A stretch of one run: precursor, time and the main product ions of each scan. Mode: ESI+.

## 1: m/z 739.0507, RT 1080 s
236.1521 17.8, 237.1185 3.0, 456.3603 100.0, 457.3944 28.1, 458.3636 3.1, 474.3896 44.8, 475.3834 12.1, 476.4817 4.5, 482.3467 49.1, 483.3361 14.0, 484.3143 3.3, 500.3663 18.8, 501.3946 5.2

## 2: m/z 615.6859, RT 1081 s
255.1826 6.2, 261.2298 8.5, 273.2791 6.4, 283.2305 10.7, 297.1996 7.6, 317.3120 9.0, 325.1944 6.2, 333.2365 6.9, 335.2477 7.3, 337.2567 17.6, 339.1998 7.9, 363.2633 7.2, 369.2847 7.1, 407.3660 9.1, 505.3857 19.6, 518.3190 9.5, 523.4280 23.7, 524.4120 9.9, 531.3948 14.1, 541.4500 22.7, 542.4143 8.0, 545.3779 11.1, 559.4269 8.4, 573.3880 8.6, 574.2982 6.4, 597.4285 100.0, 598.5087 48.1, 599.5195 10.0

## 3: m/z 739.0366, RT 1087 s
236.1212 17.8, 276.2624 2.1, 456.3822 100.0, 457.3789 28.0, 474.3726 43.9, 475.3851 7.7, 482.3572 41.1, 483.3608 13.0, 484.3261 3.6, 500.3548 14.0, 501.3525 3.9

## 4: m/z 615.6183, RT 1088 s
301.1578 5.3, 313.2327 4.6, 335.2576 6.5, 337.1879 5.7, 339.2881 7.2, 347.1932 4.6, 351.2211 6.8, 362.2097 5.0, 405.3476 5.2, 411.3166 5.1, 431.3340 4.7, 459.2052 4.6, 489.3047 6.6, 491.3480 7.3, 503.3395 4.8, 504.3541 6.7, 506.2949 4.6, 517.3305 7.0, 523.4664 18.3, 531.3475 6.2, 541.3525 10.4, 542.4053 5.5, 557.5200 4.6, 559.4839 5.1, 561.3172 4.8, 597.4473 100.0, 598.4556 30.2, 599.4656 4.7

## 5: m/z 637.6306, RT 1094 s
301.1182 52.6, 316.3033 13.2, 335.1870 37.2, 337.1655 27.5, 339.2002 14.4, 353.0427 14.8, 357.2067 100.0, 358.2450 26.3, 359.1837 40.2, 360.0928 25.6, 387.8968 13.4, 481.0560 20.4, 578.2627 14.1, 606.6026 14.2, 607.3661 12.6, 611.7347 13.3, 612.9005 13.4, 615.5822 29.9, 616.0342 14.8, 617.6097 18.1, 618.0810 37.3, 618.3206 35.6, 618.5516 14.0, 618.7894 24.5, 619.1414 13.4, 619.4709 55.7, 620.3402 29.7, 627.3190 18.4

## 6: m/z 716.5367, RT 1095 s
317.1476 14.3, 332.1031 6.8, 333.1187 10.1, 334.1408 8.9, 335.1663 2.6, 337.2703 4.0, 365.7955 4.0, 366.0923 4.0, 373.1431 6.8, 374.1783 2.9, 406.1318 5.1, 408.1002 3.3, 409.1705 2.1, 573.5541 3.5, 575.4867 100.0, 576.4705 44.0, 653.4188 11.1, 668.3248 45.6, 669.3243 17.2, 670.0204 2.2, 670.3716 4.5

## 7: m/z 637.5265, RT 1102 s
301.1606 31.2, 303.1439 23.0, 337.2682 40.7, 341.0543 13.6, 357.2004 100.0, 358.3195 14.4, 359.1554 45.4, 377.3204 18.1, 575.5919 15.9, 577.2405 14.1, 591.1851 27.8, 596.1146 14.7, 597.0170 25.5, 601.5648 17.8, 604.0079 19.5, 605.2159 14.8, 610.0026 21.8, 613.4747 13.0, 614.5897 13.0, 615.4548 14.8, 616.9646 26.9, 618.4080 26.8, 619.4120 22.5, 620.2095 15.1, 624.6205 16.5, 627.3039 22.3, 635.4462 15.9, 635.7550 12.9

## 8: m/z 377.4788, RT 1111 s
145.0772 8.5, 155.0881 17.2, 157.0895 23.5, 159.0513 29.4, 171.1046 27.8, 183.0608 8.7, 185.1148 7.7, 195.1013 11.4, 197.0783 16.3, 209.1038 14.6, 211.1302 9.7, 223.1329 8.3, 224.1596 11.1, 249.1156 16.1, 250.1797 18.4, 251.1648 100.0, 252.1023 18.0, 253.1175 28.2, 283.2027 15.9, 292.1848 9.2, 293.1352 33.6, 294.2260 14.2, 307.1841 10.9, 330.7327 8.6, 332.8337 8.1, 347.8652 8.0, 354.7028 7.6, 361.2417 28.1

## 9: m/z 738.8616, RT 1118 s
236.1004 20.8, 276.3077 4.5, 456.3596 100.0, 457.3730 27.4, 458.4180 5.3, 474.3644 52.9, 475.3728 7.7, 480.1781 2.1, 482.3589 44.2, 483.3171 7.3, 484.3364 2.3, 500.3532 11.8, 501.3536 4.7, 538.5129 4.8, 556.5415 3.5, 558.4766 4.7, 559.4670 2.6, 576.5145 2.6, 690.6630 3.6, 691.5156 2.6, 700.0682 2.0, 710.9773 2.5, 711.4094 2.3, 714.5342 2.1, 718.8298 2.5, 720.5942 2.1, 721.6934 2.1

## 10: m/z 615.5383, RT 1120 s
297.2931 13.1, 315.1744 10.8, 321.1691 9.9, 333.1423 13.7, 337.3163 25.5, 339.1596 11.8, 461.2415 11.4, 523.3475 20.3, 541.2762 10.1, 541.5668 18.7, 552.6553 11.7, 553.2565 13.0, 553.7280 86.0, 554.7238 23.4, 555.6471 15.7, 567.7250 69.8, 568.7222 24.9, 572.0188 11.0, 574.8744 11.9, 575.1593 10.7, 576.6956 11.5, 577.5572 9.9, 579.3898 9.8, 597.3619 100.0, 598.5117 38.5, 599.0914 13.2, 606.2857 17.7, 613.1810 11.6

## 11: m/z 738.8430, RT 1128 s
236.1102 28.6, 456.3614 100.0, 457.3863 22.5, 474.3550 53.4, 475.4282 14.2, 476.4911 4.1, 480.3787 11.3, 482.3650 51.4, 483.4468 9.2, 484.4237 5.9, 500.3503 20.4, 638.8352 4.5, 640.9573 4.6, 678.2130 5.2, 678.4648 5.1, 679.5157 6.2, 690.5776 4.5, 691.9746 10.5, 692.5119 6.5, 693.0251 8.4, 693.3711 4.7, 693.5945 5.3, 698.3574 4.4, 709.6880 6.5, 714.9977 5.0, 718.3110 7.2, 721.1379 4.7, 723.2002 4.0

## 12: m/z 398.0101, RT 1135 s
157.0488 19.4, 159.1306 14.6, 165.1025 14.2, 200.0387 15.5, 209.0631 26.5, 211.0868 25.6, 226.1291 19.6, 252.1734 15.3, 253.1248 59.5, 269.2100 18.1, 271.1628 60.1, 272.1699 16.4, 293.9608 13.8, 310.1437 28.8, 312.1326 29.5, 326.3146 14.1, 327.2473 19.6, 336.9931 14.5, 337.2982 24.7, 339.3545 13.4, 351.1210 18.2, 353.2488 22.0, 363.2780 97.6, 373.8783 13.6, 375.3337 13.8, 378.2634 100.0, 379.2495 41.5, 383.2710 29.3

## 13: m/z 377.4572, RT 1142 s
130.0518 26.2, 153.0529 22.4, 156.9597 38.1, 159.0865 48.8, 183.0720 32.4, 195.1647 28.5, 211.1131 30.1, 223.1868 23.5, 224.1798 39.5, 239.1297 37.3, 251.1120 57.7, 252.9279 31.3, 253.2668 35.5, 254.2440 23.8, 258.0846 30.0, 265.1926 22.1, 276.9608 27.9, 293.1512 100.0, 294.2151 32.9, 295.1629 53.6, 307.1927 67.0, 331.9308 22.5, 332.9177 25.2, 335.1973 40.8, 353.8491 32.9, 355.8412 38.5, 362.0093 27.1, 367.6797 37.4

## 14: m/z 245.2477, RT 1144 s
104.8969 9.9, 116.8969 7.4, 120.0772 100.0, 130.8969 9.3, 149.1206 7.7, 171.2113 14.0, 173.0101 17.3, 173.8970 13.8, 182.9943 4.5, 188.9905 9.0, 189.1963 11.2, 201.0216 5.2, 203.0074 16.5, 211.0844 10.8, 212.2405 14.7, 215.0516 34.4, 217.0908 34.0, 219.8031 4.2, 226.1344 10.0, 226.8653 5.7, 228.9014 9.8

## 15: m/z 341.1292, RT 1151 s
111.1424 39.5, 122.9911 35.1, 135.0312 31.1, 153.1448 49.4, 175.1157 37.9, 208.8609 62.1, 228.0209 50.1, 234.1621 44.6, 237.1734 50.4, 242.8662 30.0, 259.0532 43.5, 265.1315 65.5, 266.1782 30.2, 268.9603 100.0, 282.2093 46.3, 283.0535 58.2, 285.0569 88.3, 285.3326 64.8, 294.8495 72.9, 299.7720 32.3, 311.1155 30.3, 311.8007 39.0, 320.9123 35.5, 322.1345 69.0, 324.7716 49.9, 336.2409 42.6, 337.3987 41.5, 338.6837 30.4

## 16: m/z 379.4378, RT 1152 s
121.0753 14.4, 145.1336 58.1, 146.0664 13.5, 159.0432 17.9, 160.1160 13.0, 163.1627 13.8, 171.0778 19.4, 173.0785 20.3, 185.1497 20.6, 187.0485 15.0, 199.1055 24.2, 201.1358 13.5, 211.0220 13.6, 213.1878 19.1, 215.1210 13.6, 227.1206 18.6, 239.1448 18.8, 253.1645 100.0, 254.1335 31.6, 255.1241 38.4, 267.1964 12.4, 269.2742 18.7, 271.1278 12.9, 281.2364 24.1, 283.1618 27.9, 295.1881 78.2, 309.1923 53.9, 310.2185 30.7

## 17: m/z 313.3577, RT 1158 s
103.0844 20.3, 109.1003 100.0, 110.9956 17.3, 123.1389 41.3, 124.9594 18.4, 137.0186 13.3, 139.0984 16.4, 149.1123 20.7, 156.9904 14.6, 163.1266 25.5, 165.1209 37.7, 167.1708 14.5, 185.1155 15.3, 202.8969 13.0, 219.2495 30.9, 237.0859 25.1, 248.8747 25.6, 252.0015 36.0, 254.2092 16.6, 255.2686 18.9, 257.2517 85.0, 269.7276 36.4, 285.2663 16.9, 289.7691 18.1, 291.8069 22.0, 293.1504 16.6, 296.0887 17.0, 297.8979 17.8

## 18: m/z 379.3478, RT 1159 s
133.0624 17.6, 143.0597 15.9, 145.0564 49.0, 147.1486 19.9, 149.0783 18.2, 157.1404 30.6, 159.1333 48.2, 171.0558 26.4, 185.0495 37.7, 187.0988 20.0, 197.0853 16.1, 199.1696 41.7, 201.0628 23.4, 213.1523 17.3, 225.1588 15.8, 239.0592 18.9, 251.1142 16.0, 253.1157 100.0, 269.1469 20.1, 281.1761 29.8, 283.1175 22.7, 293.2084 17.4, 294.1446 18.0, 295.1970 63.4, 297.1420 14.8, 309.1915 61.3, 310.1826 26.7, 334.0596 22.2

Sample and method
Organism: Fungi
Instrument: amaZon X
Preparation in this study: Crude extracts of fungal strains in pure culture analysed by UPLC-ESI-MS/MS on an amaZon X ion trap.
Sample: material: crude extract of pure fungal culture; setting: root endosphere isolate; method: UPLC-ESI-MS/MS, amaZon X
Title: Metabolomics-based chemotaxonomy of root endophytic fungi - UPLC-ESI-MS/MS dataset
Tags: Endophytes, Fungi
